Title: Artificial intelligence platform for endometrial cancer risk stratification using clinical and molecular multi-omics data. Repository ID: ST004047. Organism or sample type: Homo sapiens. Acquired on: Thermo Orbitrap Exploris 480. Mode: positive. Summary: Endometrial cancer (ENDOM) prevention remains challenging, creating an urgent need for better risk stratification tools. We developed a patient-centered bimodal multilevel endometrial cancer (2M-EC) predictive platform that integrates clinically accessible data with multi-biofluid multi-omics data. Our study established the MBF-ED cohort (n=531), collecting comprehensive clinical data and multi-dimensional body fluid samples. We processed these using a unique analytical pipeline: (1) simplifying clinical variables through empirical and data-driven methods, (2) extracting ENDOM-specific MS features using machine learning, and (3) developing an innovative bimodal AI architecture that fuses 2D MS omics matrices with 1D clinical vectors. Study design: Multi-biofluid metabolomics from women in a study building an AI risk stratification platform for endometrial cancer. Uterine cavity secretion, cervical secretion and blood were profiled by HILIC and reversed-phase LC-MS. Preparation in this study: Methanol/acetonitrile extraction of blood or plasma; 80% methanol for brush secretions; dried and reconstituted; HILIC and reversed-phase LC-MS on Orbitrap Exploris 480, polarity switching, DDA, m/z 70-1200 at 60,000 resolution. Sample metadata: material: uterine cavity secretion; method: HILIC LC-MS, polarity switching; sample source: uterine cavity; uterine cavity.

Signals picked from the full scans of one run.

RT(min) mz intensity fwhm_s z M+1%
4.24 563.404 1.2e6 5 1 39
4.24 962.055 7.9e5 7 2 90
4.26 645.168 2.9e6 9 1 39
4.26 655.081 2.7e6 7 3 90
4.26 669.756 1.8e6 7 3 97
4.26 378.099 1.8e6 11 1 13
4.26 616.346 1.5e6 7 1 31
4.26 665.246 1.4e6 6 1 44
4.26 687.228 9.4e5 6 1 45
4.26 804.489 6.6e5 5 2 83
4.26 598.336 6.1e5 7 1 46
4.27 654.133 2.7e6 9 1 43
4.27 144.066 1.4e6 27 - -
4.27 144.138 1.0e6 29 - -
4.28 995.617 1.4e6 7 2 98
4.29 684.431 1.8e6 7 3 84
4.29 86.097 1.6e6 9 - -
4.29 263.140 1.4e6 6 1 16
4.29 1017.630 9.4e5 7 2 123
4.29 252.171 9.0e5 25 - -
4.29 158.118 6.9e5 7 - -
4.30 318.098 5.6e6 7 1 14
4.30 296.117 3.0e6 7 - -
4.30 334.072 1.6e6 6 - -
4.30 487.179 1.1e6 6 1 23
4.31 280.155 5.2e6 5 1 16
4.31 178.144 2.5e6 8 1 8
4.31 570.282 2.0e6 7 1 28
4.31 244.093 1.7e6 7 1 11
4.32 526.314 6.4e6 5 1 26
4.32 185.165 3.7e6 8 1 12
4.32 328.296 2.8e6 6 1 19
4.32 548.297 2.4e6 5 1 28
4.32 546.282 2.2e6 7 1 28
4.32 343.184 1.6e6 7 1 14
4.32 699.106 1.2e6 7 3 85
4.32 321.202 9.7e5 6 - -
4.32 666.434 8.8e5 7 1 35
4.32 184.074 8.3e5 11 - -
4.32 508.304 6.7e5 7 - -
